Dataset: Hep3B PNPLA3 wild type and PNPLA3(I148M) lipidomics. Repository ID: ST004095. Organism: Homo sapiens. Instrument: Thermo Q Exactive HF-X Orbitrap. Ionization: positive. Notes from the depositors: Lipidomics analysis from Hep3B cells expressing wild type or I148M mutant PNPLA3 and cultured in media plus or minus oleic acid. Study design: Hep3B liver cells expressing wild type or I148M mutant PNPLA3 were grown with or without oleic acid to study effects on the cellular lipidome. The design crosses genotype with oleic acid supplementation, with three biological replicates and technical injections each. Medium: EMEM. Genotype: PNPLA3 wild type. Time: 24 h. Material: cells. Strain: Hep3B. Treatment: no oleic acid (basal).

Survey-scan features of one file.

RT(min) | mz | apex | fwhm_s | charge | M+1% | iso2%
10.05 | 818.5692 | 8.6e6 | 11 | 1 | 48 | 16
10.07 | 810.5274 | 3.2e7 | 8 | 1 | 47 | 14
10.07 | 750.5074 | 9.0e6 | 7 | 1 | 50 | -
10.08 | 802.5352 | 3.6e7 | 14 | 1 | 48 | -
10.13 | 780.5536 | 1.3e9 | 13 | 1 | 48 | 13
10.13 | 1560.1008 | 2.1e7 | 9 | 1 | 94 | 52
10.15 | 760.5132 | 1.9e7 | 8 | 1 | 45 | 10
10.17 | 1024.6779 | 2.1e7 | 8 | 1 | 61 | 23
10.20 | 718.5379 | 1.2e8 | 27 | 1 | 44 | 11
10.20 | 776.5214 | 9.1e6 | 7 | 1 | 54 | -
10.23 | 806.5690 | 2.7e8 | 15 | 1 | 51 | 16
10.24 | 1518.0530 | 8.9e6 | 9 | 1 | 103 | 68
10.26 | 597.4874 | 1.9e7 | 8 | 1 | 44 | -
10.27 | 738.5065 | 3.8e8 | 8 | 1 | 44 | 12
10.27 | 1476.0051 | 9.3e6 | 6 | 1 | 103 | 55
10.30 | 1502.0212 | 9.2e6 | 6 | 1 | 92 | 48
10.32 | 749.5324 | 9.4e6 | 11 | 1 | 40 | 9
10.32 | 767.5635 | 8.3e6 | 11 | - | - | -
10.33 | 768.5538 | 3.6e7 | 14 | 1 | 47 | -
10.33 | 313.2734 | 1.6e7 | 14 | 1 | 21 | 4
10.35 | 623.5029 | 1.3e7 | 10 | 1 | 42 | -
10.36 | 764.5222 | 3.3e8 | 9 | 1 | 47 | 12
10.36 | 766.5601 | 1.4e7 | 12 | - | - | -
10.36 | 601.5188 | 1.1e7 | 7 | 1 | 41 | -
10.36 | 878.5746 | 1.0e7 | 6 | 1 | 51 | 19
10.43 | 902.5749 | 1.5e7 | 7 | 1 | 56 | -
10.43 | 625.5189 | 1.2e7 | 6 | 1 | 47 | -
10.43 | 904.5892 | 9.7e6 | 10 | 1 | 50 | 14
10.45 | 726.5066 | 8.6e6 | 7 | 1 | 49 | 17
10.46 | 339.2892 | 1.0e8 | 15 | 1 | 23 | 3
10.46 | 685.6240 | 4.2e7 | 14 | 1 | 49 | 14
10.46 | 667.6134 | 8.4e6 | 14 | 1 | 50 | 15
10.48 | 792.5748 | 7.8e7 | 12 | 1 | 48 | 50
10.48 | 775.5482 | 2.9e7 | 12 | 1 | 46 | 13
10.48 | 714.5066 | 1.2e7 | 8 | 1 | 49 | -
10.48 | 665.6555 | 1.0e7 | 12 | - | - | -
10.52 | 744.5536 | 9.0e7 | 26 | 1 | 45 | 12
10.58 | 752.5219 | 2.9e7 | 8 | 1 | 50 | -
10.58 | 786.5279 | 2.4e7 | 11 | 1 | 47 | 14
10.61 | 725.5566 | 3.5e7 | 13 | 1 | 45 | 13
10.63 | 1406.1424 | 1.8e7 | 8 | 1 | 91 | 43
10.64 | 703.5747 | 1.5e9 | 11 | 1 | 44 | 11
10.64 | 810.5280 | 1.4e7 | 9 | 1 | 48 | -
10.67 | 570.5471 | 4.8e7 | 7 | 1 | 39 | 9
10.67 | 759.5881 | 3.2e7 | 7 | 1 | 46 | 12
10.70 | 770.5693 | 2.8e7 | 12 | 1 | 53 | 14
10.70 | 1509.1373 | 1.2e7 | 6 | 1 | 83 | 40
10.73 | 806.5693 | 9.9e8 | 9 | 1 | 52 | 15
10.73 | 685.6242 | 2.0e7 | 12 | 1 | 52 | -
10.74 | 828.5510 | 4.2e7 | 6 | 1 | 52 | 16
10.74 | 1612.1319 | 1.5e7 | 6 | 1 | 111 | 61
10.77 | 1512.0997 | 3.0e7 | 7 | 1 | 100 | 52
10.79 | 832.5848 | 1.4e8 | 11 | 1 | 57 | 16
10.82 | 738.6466 | 1.1e8 | 9 | 1 | 48 | 12
10.82 | 728.5199 | 8.2e7 | 9 | 1 | 40 | -
10.83 | 706.5380 | 1.5e9 | 11 | 1 | 45 | 11
10.83 | 1412.0687 | 4.3e7 | 9 | 1 | 88 | 42
10.83 | 369.3514 | 1.9e7 | 8 | 1 | 30 | -
10.86 | 1539.1199 | 8.3e6 | 10 | - | - | -
10.87 | 1470.0521 | 1.7e7 | 7 | 1 | 100 | 41
10.89 | 754.5357 | 3.2e7 | 5 | 1 | 42 | -
10.90 | 1438.0841 | 3.3e7 | 10 | 1 | 89 | 40
10.90 | 1528.0374 | 2.0e7 | 6 | 1 | 85 | 54
10.92 | 764.5222 | 6.4e8 | 6 | 1 | 49 | 13
10.92 | 623.5031 | 2.6e7 | 6 | 1 | 49 | 16
10.92 | 700.5727 | 2.3e7 | 5 | 1 | 44 | 11
10.92 | 682.5608 | 9.7e6 | 5 | 1 | 41 | -
10.92 | 1554.0535 | 9.2e6 | 5 | 1 | 81 | 46
10.93 | 1496.0691 | 4.2e7 | 6 | 1 | 98 | 48
10.95 | 729.5903 | 4.7e7 | 9 | 1 | 51 | 12
10.98 | 1464.1000 | 1.0e8 | 9 | 1 | 88 | 41
10.98 | 1522.0840 | 2.9e7 | 8 | 1 | 96 | 50
10.99 | 732.5536 | 3.1e9 | 18 | 1 | 45 | 12
11.00 | 790.5377 | 2.5e8 | 10 | 1 | 51 | 14
11.00 | 649.5191 | 8.2e6 | 10 | 1 | 48 | -
11.02 | 732.4933 | 1.3e7 | 18 | - | - | -
11.02 | 738.3881 | 9.4e6 | 16 | - | - | -
11.05 | 1490.1157 | 2.8e7 | 13 | 1 | 88 | 46
11.05 | 928.5908 | 2.1e7 | 5 | 1 | 63 | 20
11.05 | 726.7875 | 8.6e6 | 16 | - | - | -
11.06 | 651.5350 | 1.5e7 | 6 | 1 | 44 | -
11.11 | 1514.1157 | 4.9e7 | 12 | 1 | 93 | 53
11.11 | 1564.1315 | 1.8e7 | 9 | 1 | 101 | 68
11.12 | 782.5691 | 1.4e9 | 12 | 1 | 49 | 14
11.12 | 1540.1318 | 2.2e7 | 14 | 1 | 92 | 44
11.14 | 804.5504 | 9.3e6 | 10 | 1 | 52 | -
11.15 | 577.5195 | 1.3e7 | 11 | - | - | -
11.15 | 854.5750 | 9.7e6 | 11 | 1 | 47 | 18
11.16 | 1422.0524 | 1.0e7 | 9 | 1 | 85 | 43
11.18 | 690.5068 | 1.4e8 | 8 | 1 | 43 | 10
11.18 | 549.4876 | 1.6e7 | 7 | 1 | 29 | 9
11.21 | 880.5901 | 1.0e7 | 14 | 1 | 49 | 18
11.22 | 603.5344 | 1.2e7 | 10 | - | - | -
11.24 | 808.5847 | 3.6e8 | 13 | 1 | 50 | 15
11.25 | 836.5434 | 1.3e8 | 8 | 1 | 52 | 17
11.25 | 1522.0852 | 9.1e6 | 10 | 1 | 93 | -
11.28 | 716.5224 | 1.2e8 | 10 | 1 | 42 | -
11.28 | 1472.0690 | 2.1e7 | 10 | 1 | 86 | 50
11.28 | 575.5030 | 8.9e6 | 9 | 1 | 46 | -
11.28 | 1576.0551 | 8.2e6 | 7 | 1 | 110 | 60
11.29 | 740.5223 | 9.0e8 | 8 | 1 | 48 | 12
11.29 | 705.5904 | 5.9e7 | 10 | 1 | 44 | 10
11.29 | 599.5032 | 5.6e7 | 8 | 1 | 34 | 11
11.29 | 1480.0376 | 3.9e7 | 6 | 1 | 90 | 52
11.29 | 1456.0376 | 9.8e6 | 8 | 1 | 77 | 48
11.32 | 1506.0530 | 3.0e7 | 5 | 1 | 88 | 46
11.32 | 1498.0847 | 2.6e7 | 8 | 1 | 103 | 46
11.37 | 1517.1360 | 1.9e7 | 13 | 1 | 51 | 21
11.37 | 763.5309 | 1.6e7 | 27 | - | - | -
11.37 | 758.6499 | 9.5e6 | 19 | 1 | 44 | -
11.39 | 625.5188 | 2.6e7 | 11 | 1 | 52 | -
11.41 | 758.5693 | 1.4e9 | 19 | 1 | 46 | 12
11.41 | 766.5374 | 6.3e8 | 10 | 1 | 47 | 13
11.41 | 904.5906 | 2.6e8 | 7 | 1 | 50 | 16
11.41 | 627.5344 | 2.0e8 | 7 | 1 | 45 | 10
11.41 | 887.5639 | 8.5e7 | 7 | 1 | 51 | 15
11.41 | 1653.0960 | 2.3e7 | 7 | 1 | 106 | 59
11.41 | 1645.1268 | 9.9e6 | 7 | 1 | 96 | 44
11.42 | 1524.1002 | 2.0e7 | 11 | 1 | 104 | 50
11.42 | 1532.0694 | 1.8e7 | 9 | 1 | 90 | 46
11.45 | 577.5188 | 4.4e7 | 11 | 1 | 38 | 9
11.45 | 758.6333 | 1.1e7 | 14 | 1 | 43 | -
11.47 | 762.5278 | 3.1e7 | 27 | - | - | -
11.48 | 930.6058 | 1.0e7 | 6 | 1 | 63 | 25
11.50 | 1543.1505 | 8.0e6 | 13 | 1 | 53 | -
11.51 | 792.5520 | 4.6e7 | 9 | 1 | 55 | 15
11.53 | 663.4534 | 1.9e7 | 11 | 1 | 43 | 12
11.54 | 780.5513 | 1.8e7 | 18 | 1 | 47 | -
11.54 | 680.4796 | 9.1e6 | 11 | 1 | 43 | -
11.54 | 1474.0845 | 8.6e6 | 7 | 1 | 83 | 48
11.56 | 716.5223 | 2.3e8 | 7 | 1 | 44 | 11
11.56 | 575.5030 | 1.8e7 | 7 | 1 | 35 | -
11.57 | 1500.0985 | 8.1e6 | 12 | 1 | 81 | 47
11.58 | 770.5694 | 1.8e7 | 13 | - | - | -
11.58 | 603.5343 | 1.0e7 | 11 | 1 | 46 | -
11.63 | 812.5432 | 1.9e8 | 9 | 1 | 51 | 15
11.63 | 717.5887 | 2.6e7 | 13 | 1 | 46 | 13
11.63 | 771.5722 | 9.8e6 | 13 | - | - | -
11.64 | 742.5379 | 2.6e8 | 10 | 1 | 47 | 12
11.64 | 601.5187 | 1.5e7 | 10 | 1 | 45 | -
11.64 | 820.5848 | 1.0e7 | 10 | 1 | 49 | -
11.66 | 796.5844 | 1.8e7 | 12 | 1 | 51 | 16
11.69 | 748.5274 | 1.3e7 | 8 | 1 | 52 | -
11.70 | 838.5586 | 5.6e7 | 9 | 1 | 47 | 15
11.72 | 720.5535 | 1.7e8 | 11 | 1 | 46 | 12
11.78 | 775.5946 | 1.5e7 | 17 | 1 | 40 | 13
11.78 | 778.5375 | 1.4e7 | 7 | 1 | 51 | -
11.79 | 753.6130 | 7.5e8 | 12 | 1 | 46 | 12
11.79 | 754.5368 | 1.5e7 | 12 | 1 | 49 | -
11.80 | 752.6068 | 4.9e7 | 12 | - | - | -
11.80 | 1537.1919 | 8.8e6 | 9 | 1 | 78 | 39
11.82 | 834.6002 | 3.2e7 | 16 | 1 | 55 | 18
11.85 | 788.5434 | 1.9e7 | 10 | 1 | 54 | 15
11.86 | 784.5847 | 6.2e8 | 16 | 1 | 49 | 14
11.86 | 808.5846 | 1.6e8 | 15 | 1 | 50 | -
11.88 | 746.5694 | 6.3e8 | 17 | 1 | 45 | 12
11.90 | 749.5786 | 1.5e7 | 19 | - | - | -
11.92 | 711.5660 | 1.9e7 | 8 | 1 | 42 | 11
11.95 | 810.5997 | 1.7e8 | 22 | 1 | 50 | 13
11.95 | 792.5526 | 2.5e7 | 13 | 1 | 50 | -
11.96 | 772.5849 | 1.6e8 | 33 | 1 | 49 | 14
11.96 | 742.5380 | 8.3e7 | 10 | 1 | 51 | 14
12.01 | 766.5380 | 3.0e8 | 9 | 1 | 48 | -
12.01 | 704.5223 | 3.0e7 | 10 | 1 | 45 | -
12.01 | 625.5190 | 1.3e7 | 8 | 1 | 53 | -
12.02 | 906.6063 | 2.9e7 | 6 | 1 | 49 | 15
12.02 | 629.5501 | 2.5e7 | 6 | 1 | 49 | 11
12.02 | 889.5795 | 9.2e6 | 6 | 1 | 48 | 23
12.07 | 768.5515 | 1.2e8 | 11 | 1 | 42 | 12
12.08 | 796.5848 | 3.4e7 | 15 | 1 | 49 | -
12.08 | 822.6005 | 1.2e7 | 19 | 1 | 52 | 17
12.09 | 730.5380 | 4.3e7 | 10 | 1 | 45 | -
12.15 | 780.5530 | 2.8e7 | 11 | 1 | 50 | -
12.17 | 754.5379 | 1.0e8 | 7 | 1 | 48 | -
12.17 | 520.5088 | 6.8e7 | 6 | 1 | 37 | 8
12.17 | 538.5193 | 5.2e7 | 8 | 1 | 40 | 9
12.17 | 560.5012 | 1.8e7 | 7 | 1 | 40 | 7
12.20 | 750.5436 | 1.2e7 | 9 | 1 | 50 | 11
12.26 | 814.5590 | 6.0e7 | 11 | 1 | 51 | 14
12.26 | 838.5589 | 1.3e7 | 10 | 1 | 55 | 21
12.30 | 701.6189 | 1.3e7 | 27 | - | - | -
12.36 | 798.6003 | 3.6e7 | 16 | 1 | 49 | 15
12.36 | 768.5902 | 8.6e6 | 12 | 1 | 52 | -
12.40 | 794.6059 | 1.2e7 | 11 | 1 | 57 | -
12.43 | 860.6160 | 2.4e7 | 7 | 1 | 51 | -
12.45 | 731.6061 | 2.5e8 | 7 | 1 | 47 | 12
12.46 | 834.6003 | 1.5e8 | 5 | 1 | 51 | -
12.46 | 836.6146 | 9.7e7 | 7 | 1 | 45 | 14
12.46 | 756.5516 | 2.1e7 | 7 | 1 | 43 | -
12.46 | 932.6224 | 8.1e6 | 5 | 1 | 46 | 15
12.48 | 742.5378 | 2.5e7 | 8 | 1 | 49 | 14
12.51 | 734.5692 | 1.5e9 | 8 | 1 | 45 | 12
12.51 | 1468.1303 | 2.3e7 | 5 | 1 | 94 | 46
12.51 | 862.6306 | 1.0e7 | 12 | - | - | -
12.53 | 1494.1468 | 6.2e7 | 8 | 1 | 91 | 42
12.53 | 906.6059 | 1.1e7 | 7 | 1 | 60 | 20
12.55 | 629.5501 | 1.1e7 | 7 | 1 | 51 | -
12.59 | 1520.1630 | 1.3e8 | 12 | 1 | 98 | 46
12.59 | 760.6483 | 1.7e7 | 16 | 1 | 45 | -
12.59 | 760.4799 | 8.6e6 | 18 | - | - | -
